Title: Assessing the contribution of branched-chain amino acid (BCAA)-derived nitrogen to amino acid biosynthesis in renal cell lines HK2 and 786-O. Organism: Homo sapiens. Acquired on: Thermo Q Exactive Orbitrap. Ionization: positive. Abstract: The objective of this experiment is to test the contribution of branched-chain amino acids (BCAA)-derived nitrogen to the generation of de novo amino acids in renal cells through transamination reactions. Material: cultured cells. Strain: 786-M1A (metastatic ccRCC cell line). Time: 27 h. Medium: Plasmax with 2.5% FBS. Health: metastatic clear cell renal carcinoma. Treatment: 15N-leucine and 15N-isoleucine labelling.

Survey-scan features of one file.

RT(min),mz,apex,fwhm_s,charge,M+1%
10.10,146.165,3.1e5,20,-,-
10.10,213.021,3.1e5,16,-,-
10.10,236.112,2.2e5,24,-,-
10.10,234.133,2.1e5,5,-,-
10.10,193.058,1.7e5,8,-,-
10.10,132.096,1.4e5,16,-,-
10.10,331.010,1.0e5,18,-,-
10.10,337.108,9.3e4,10,-,-
10.12,147.071,9.6e5,8,-,-
10.12,132.092,7.7e5,14,-,-
10.12,130.046,7.3e5,5,-,-
10.12,130.065,5.2e5,16,-,-
10.12,380.145,3.9e5,13,-,-
10.12,147.124,3.3e5,18,-,-
10.12,106.086,2.6e5,14,-,-
10.12,198.185,1.8e5,33,-,-
10.12,315.126,1.7e5,7,-,-
10.14,132.101,2.8e5,14,-,-
10.14,99.055,2.1e5,43,-,-
10.14,177.024,1.9e5,18,-,-
10.14,468.388,1.6e5,9,-,-
10.14,147.090,1.5e5,6,-,-
10.14,111.068,8.2e4,14,-,-
10.16,88.075,6.7e5,5,-,-
10.16,427.153,1.9e5,20,-,-
10.16,158.173,1.1e5,20,-,-
10.18,162.112,1.0e6,6,-,-
10.18,155.042,5.4e5,19,-,-
10.18,212.083,3.2e5,14,-,-
10.18,134.057,2.4e5,9,-,-
10.18,139.050,2.1e5,34,-,-
10.18,452.392,1.6e5,14,-,-
10.18,147.087,1.5e5,11,-,-
10.18,132.088,1.5e5,14,-,-
10.18,129.127,1.2e5,21,-,-
10.18,129.102,1.0e5,10,-,-
10.20,133.082,2.4e5,10,-,-
10.20,174.991,2.2e5,21,-,-
10.20,317.192,1.5e5,11,-,-
10.20,306.245,1.4e5,11,-,-
10.20,247.165,1.4e5,5,-,-
10.20,189.123,1.4e5,15,-,-
10.20,388.111,1.1e5,11,-,-
10.20,152.128,1.1e5,14,-,-
10.20,126.136,1.0e5,15,-,-
10.22,88.075,6.1e5,8,-,-
10.22,195.122,3.6e5,28,-,-
10.22,251.069,3.3e5,16,-,-
10.22,313.174,3.1e5,23,-,-
10.22,89.071,1.5e5,11,-,-
10.22,97.039,1.4e5,38,-,-
10.22,187.998,1.3e5,30,-,-
10.22,344.227,1.2e5,10,-,-
10.24,172.115,8.6e5,251,-,-
10.24,90.091,3.0e5,16,-,-
10.24,165.113,1.7e5,38,-,-
10.24,611.182,1.4e5,5,-,-
10.24,430.070,1.3e5,6,-,-
10.24,538.161,1.3e5,28,-,-
10.24,142.117,1.3e5,9,-,-
10.24,462.145,1.3e5,11,-,-
10.24,300.200,1.2e5,21,-,-
10.24,128.143,1.2e5,31,-,-
10.24,157.097,1.0e5,20,-,-
10.24,87.055,9.7e4,20,-,-
10.26,242.157,1.4e5,10,-,-
10.26,220.169,1.4e5,33,-,-
10.26,252.066,1.2e5,8,-,-
10.26,172.133,1.1e5,16,-,-
10.26,117.091,1.1e5,23,-,-
10.26,336.309,1.0e5,23,-,-
10.26,247.226,9.7e4,13,-,-
10.26,245.185,9.0e4,14,-,-
10.29,276.195,6.0e5,39,-,-
10.29,332.184,3.1e5,24,-,-
10.29,177.054,2.5e5,19,-,-
10.29,309.202,2.4e5,13,-,-
10.29,610.181,2.0e5,15,-,-
10.29,245.149,1.9e5,16,-,-
10.29,335.156,1.8e5,11,-,-
10.29,105.067,1.8e5,5,-,-
10.29,131.081,1.6e5,18,-,-
10.29,262.143,1.5e5,13,-,-
10.29,260.221,1.3e5,21,-,-
10.29,160.096,1.3e5,13,-,-
10.29,274.909,1.2e5,8,-,-
10.29,614.481,1.2e5,23,-,-
10.29,413.264,1.0e5,9,-,-
10.29,376.268,1.0e5,9,-,-
10.29,164.136,8.8e4,8,-,-
10.29,141.051,8.2e4,9,-,-
10.31,128.953,8.9e5,18,-,-
10.31,128.070,2.6e5,14,-,-
10.31,346.030,2.4e5,19,-,-
10.31,122.096,2.2e5,19,-,-
10.31,526.429,2.1e5,16,-,-
10.31,416.054,2.0e5,10,-,-
10.31,418.051,2.0e5,13,-,-
10.31,222.169,1.9e5,25,-,-
10.31,127.086,1.8e5,34,-,-
10.31,190.118,1.6e5,14,-,-
10.31,168.945,1.2e5,6,-,-
10.31,227.102,1.2e5,13,-,-
10.31,348.027,1.2e5,13,-,-
10.31,173.091,1.1e5,18,-,-
10.31,142.086,9.8e4,18,-,-
10.31,306.253,9.6e4,18,-,-
10.31,250.987,8.8e4,14,-,-
10.33,241.154,9.3e5,51,-,-
10.33,87.044,8.7e5,15,-,-
10.33,98.984,7.1e5,35,-,-
10.33,310.234,2.5e5,13,-,-
10.33,166.097,1.8e5,15,-,-
10.33,244.117,1.7e5,13,-,-
10.33,328.185,1.4e5,11,-,-
10.33,122.081,1.4e5,23,-,-
10.33,112.069,1.4e5,5,-,-
10.33,202.921,1.3e5,10,-,-
10.33,223.096,1.2e5,19,-,-
10.33,199.180,1.0e5,39,-,-
10.33,145.979,9.6e4,13,-,-
10.33,104.074,9.6e4,9,-,-
10.33,304.299,8.5e4,10,-,-
10.33,104.059,8.1e4,6,-,-
10.35,130.159,6.0e5,53,-,-
10.35,261.120,5.7e5,19,1,13
10.35,180.044,3.1e5,39,-,-
10.35,246.180,2.7e5,11,-,-
10.35,191.164,2.4e5,28,-,-
10.35,105.067,2.2e5,8,-,-
10.35,125.107,1.6e5,15,-,-
10.35,189.178,1.6e5,6,-,-
10.35,105.953,1.4e5,11,-,-
10.35,289.255,1.4e5,24,-,-
10.35,432.067,1.3e5,11,-,-
10.35,277.198,1.3e5,11,-,-
10.35,178.107,1.2e5,9,-,-
10.35,128.107,1.2e5,14,-,-
10.35,138.066,1.1e5,19,-,-
10.35,146.081,1.1e5,14,-,-
10.35,190.049,1.0e5,15,-,-
10.35,302.146,9.4e4,8,-,-
10.35,217.069,8.6e4,13,-,-
10.35,188.127,8.5e4,8,-,-
10.35,109.101,8.4e4,36,-,-
10.37,220.081,4.9e5,10,-,-
10.37,374.035,3.7e5,6,-,-
10.37,237.910,2.9e5,28,-,-
10.37,537.164,2.0e5,29,-,-
10.37,427.153,1.8e5,8,-,-
10.37,107.070,1.5e5,14,-,-
10.37,221.078,1.5e5,11,-,-
10.37,275.257,1.4e5,11,-,-
10.37,116.107,1.2e5,16,-,-
10.37,364.701,1.2e5,11,-,-
10.37,143.106,1.1e5,6,-,-
10.37,154.086,1.0e5,6,-,-
10.37,143.039,8.2e4,15,-,-
10.39,491.178,3.7e5,5,-,-
10.39,232.190,3.0e5,19,-,-
10.39,156.083,2.1e5,16,-,-
10.39,194.048,2.1e5,11,-,-
10.39,220.181,2.0e5,26,-,-
10.39,239.148,1.9e5,18,-,-
10.39,215.163,1.2e5,19,-,-
10.39,365.201,1.2e5,11,-,-
10.39,283.164,1.1e5,10,-,-
10.39,264.158,1.1e5,16,-,-
10.39,333.568,1.1e5,6,-,-
10.39,207.158,1.1e5,35,-,-
10.41,315.157,1.0e6,11,1,14
10.41,301.141,4.2e5,9,-,-
10.41,275.103,4.1e5,10,-,-
10.41,666.129,3.5e5,11,1,42
10.41,367.163,3.1e5,6,-,-
10.41,193.133,1.7e5,9,-,-
10.41,353.050,1.7e5,12,-,-
10.41,280.164,1.5e5,15,-,-
10.41,89.059,1.4e5,16,-,-
10.41,559.156,1.3e5,4,-,-
10.41,145.097,1.3e5,9,-,-
10.41,256.174,1.3e5,8,-,-
10.41,237.169,1.3e5,9,-,-
10.41,383.216,1.2e5,9,-,-
10.41,112.120,1.2e5,24,-,-
10.43,348.069,7.4e5,16,-,-
10.43,329.172,3.3e5,9,-,-
10.43,316.283,3.3e5,19,-,-
10.43,681.118,2.7e5,6,-,-
10.43,377.201,2.6e5,7,-,-
10.43,202.179,2.3e5,35,-,-
10.43,193.094,2.3e5,11,-,-
10.43,306.180,2.2e5,12,-,-
10.43,423.181,2.1e5,6,-,-
10.43,156.069,2.1e5,16,-,-
10.43,424.361,2.1e5,26,-,-
10.43,251.174,2.0e5,21,-,-
10.43,342.201,1.9e5,7,-,-
10.43,369.004,1.6e5,5,-,-
10.43,212.076,1.3e5,11,-,-
